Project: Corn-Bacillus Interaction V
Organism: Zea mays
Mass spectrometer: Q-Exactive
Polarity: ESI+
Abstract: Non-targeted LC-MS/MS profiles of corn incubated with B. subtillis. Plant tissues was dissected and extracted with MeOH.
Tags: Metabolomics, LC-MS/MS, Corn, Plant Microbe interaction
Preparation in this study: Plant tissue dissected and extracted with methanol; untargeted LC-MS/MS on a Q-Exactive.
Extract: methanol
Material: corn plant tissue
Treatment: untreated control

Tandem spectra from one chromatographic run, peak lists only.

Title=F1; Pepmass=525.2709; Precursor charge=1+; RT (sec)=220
102.092:6
162.057:6
177.057:7
315.049:12
331.081:100
525.268:82
$$$$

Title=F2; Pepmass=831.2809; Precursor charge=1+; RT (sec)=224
147.044:10
175.037:100
176.043:8
177.055:13
205.050:8
207.068:7
439.146:5
453.152:16
831.284:28
$$$$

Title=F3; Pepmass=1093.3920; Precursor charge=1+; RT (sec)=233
107.050:5
145.029:4
147.045:4
165.056:5
167.071:52
173.060:19
177.055:19
181.050:100
182.055:5
191.073:11
203.071:4
205.089:5
207.069:14
233.083:5
235.100:16
359.117:5
385.128:26
415.143:5
416.152:10
417.160:4
463.190:13
641.225:47
642.227:20
$$$$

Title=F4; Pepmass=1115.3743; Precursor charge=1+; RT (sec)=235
162.057:10
177.057:10
204.040:5
205.047:100
206.054:8
439.139:6
440.148:5
452.145:34
453.152:27
665.232:9
677.221:69
678.227:24
679.247:11
890.297:18
891.319:13
$$$$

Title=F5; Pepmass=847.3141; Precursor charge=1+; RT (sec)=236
118.115:4
131.051:5
145.029:6
147.046:21
158.100:5
175.037:76
177.056:34
178.060:5
189.052:69
207.066:5
207.988:5
247.137:4
247.934:5
263.239:5
337.111:5
453.157:10
847.315:100
$$$$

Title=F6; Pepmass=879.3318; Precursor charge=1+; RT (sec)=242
128.958:2
145.030:4
147.045:3
177.055:27
575.510:3
603.541:4
764.151:3
879.332:100
$$$$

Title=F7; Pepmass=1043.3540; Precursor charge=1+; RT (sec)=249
107.130:5
117.035:6
145.029:42
147.045:9
167.071:50
177.055:97
181.049:51
191.072:21
195.067:13
203.073:7
207.069:23
219.067:9
234.090:7
298.359:6
337.111:10
354.112:6
365.109:11
369.135:8
397.128:100
398.136:20
440.959:6
477.944:8
$$$$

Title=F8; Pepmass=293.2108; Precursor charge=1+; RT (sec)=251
79.055:7
81.071:29
90.977:10
91.054:39
93.071:15
95.050:20
95.086:34
97.102:9
99.081:17
105.071:20
107.087:22
109.102:23
119.086:9
121.103:19
125.097:8
133.102:18
137.098:9
147.118:9
149.098:17
151.112:100
152.117:7
155.108:7
159.118:12
161.134:8
177.130:16
275.200:61
276.208:19
277.220:23
$$$$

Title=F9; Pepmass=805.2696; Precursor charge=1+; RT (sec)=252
91.055:6
119.049:13
146.984:6
147.044:100
148.049:9
167.070:17
177.057:9
181.050:79
182.055:8
207.068:8
217.086:9
233.084:10
235.097:16
353.107:5
365.108:8
371.112:14
385.127:11
397.135:14
415.139:18
416.150:8
$$$$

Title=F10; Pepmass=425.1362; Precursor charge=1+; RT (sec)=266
80.949:6
90.978:28
109.102:4
110.061:4
119.050:7
147.044:46
167.072:7
168.075:4
177.057:4
214.921:7
220.938:24
232.929:32
239.026:7
250.943:26
288.924:8
425.135:100
$$$$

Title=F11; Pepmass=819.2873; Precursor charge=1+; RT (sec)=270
117.034:9
145.028:51
146.034:5
147.046:6
167.071:11
177.055:100
178.058:12
181.050:17
191.070:12
207.068:7
401.131:4
$$$$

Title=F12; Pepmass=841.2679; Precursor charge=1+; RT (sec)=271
145.029:7
147.046:25
168.072:5
177.043:6
177.057:32
184.076:9
193.909:6
216.041:10
230.058:8
262.729:6
295.280:6
319.198:7
358.239:6
416.507:7
423.105:100
424.116:10
440.153:28
441.160:26
577.179:10
841.262:48
$$$$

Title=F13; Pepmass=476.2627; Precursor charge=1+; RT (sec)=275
81.034:4
133.065:100
134.068:12
151.077:5
279.127:7
297.133:38
298.141:6
$$$$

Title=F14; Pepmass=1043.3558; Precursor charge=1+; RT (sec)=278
117.034:5
145.029:50
146.033:4
167.073:14
177.055:100
178.059:7
181.050:43
191.072:4
207.067:13
303.125:5
401.128:6
623.218:6
787.632:4
855.710:5
$$$$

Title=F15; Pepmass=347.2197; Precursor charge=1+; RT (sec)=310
95.086:1
347.220:100
$$$$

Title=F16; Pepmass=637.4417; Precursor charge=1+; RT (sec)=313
323.196:11
341.207:100
342.210:23
$$$$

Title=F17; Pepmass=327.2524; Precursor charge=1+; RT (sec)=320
79.054:14
81.070:31
83.086:14
93.070:21
95.016:15
95.086:31
97.101:16
98.984:17
107.087:15
109.101:28
117.055:90
119.086:12
121.101:17
125.096:15
133.101:14
135.119:15
139.114:12
147.117:13
165.128:13
171.014:18
195.138:22
255.159:20
277.216:50
278.220:13
295.226:21
309.241:28
310.310:12
327.250:100
$$$$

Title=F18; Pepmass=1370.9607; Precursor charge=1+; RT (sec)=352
134.982:4
327.078:5
383.141:18
384.144:4
439.203:47
440.207:12
495.266:100
496.269:33
551.328:51
552.331:18
607.391:36
608.395:15
663.454:45
664.457:21
$$$$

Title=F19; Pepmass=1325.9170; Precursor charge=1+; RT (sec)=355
134.982:6
327.077:12
383.141:27
384.143:6
439.203:48
440.207:11
495.266:100
496.268:27
551.328:48
552.332:17
607.391:52
608.395:19
663.454:29
664.457:12
665.498:7
733.479:6
$$$$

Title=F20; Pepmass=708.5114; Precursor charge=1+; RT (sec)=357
134.982:13
327.078:13
328.081:4
383.141:33
384.144:11
439.203:57
440.207:27
441.210:4
495.266:100
496.269:54
497.272:12
551.328:63
552.332:38
553.335:9
597.485:11
607.391:73
608.395:50
609.398:13
663.454:56
664.457:41
665.461:11
$$$$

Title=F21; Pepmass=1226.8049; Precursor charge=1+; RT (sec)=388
203.107:14
219.175:8
259.169:100
260.172:16
653.475:5
$$$$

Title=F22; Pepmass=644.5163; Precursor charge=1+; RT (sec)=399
121.065:4
139.075:9
149.060:6
167.070:11
177.055:5
185.081:8
195.065:11
213.076:100
214.079:12
231.087:8
$$$$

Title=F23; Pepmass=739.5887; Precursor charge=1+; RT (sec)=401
81.070:4
95.086:5
174.128:5
216.139:15
234.149:11
244.133:22
245.137:4
262.144:18
272.128:6
280.154:10
290.138:17
306.279:45
307.282:6
308.149:100
309.152:20
326.160:14
337.273:17
447.349:5
629.473:5
$$$$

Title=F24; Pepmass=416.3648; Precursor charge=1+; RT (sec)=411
150.068:23
151.076:100
152.080:13
164.083:4
177.091:6
191.107:28
192.110:5
416.365:70
$$$$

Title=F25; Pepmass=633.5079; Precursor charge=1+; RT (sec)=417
249.146:30
250.154:5
349.194:4
349.235:86
350.238:21
633.507:100
$$$$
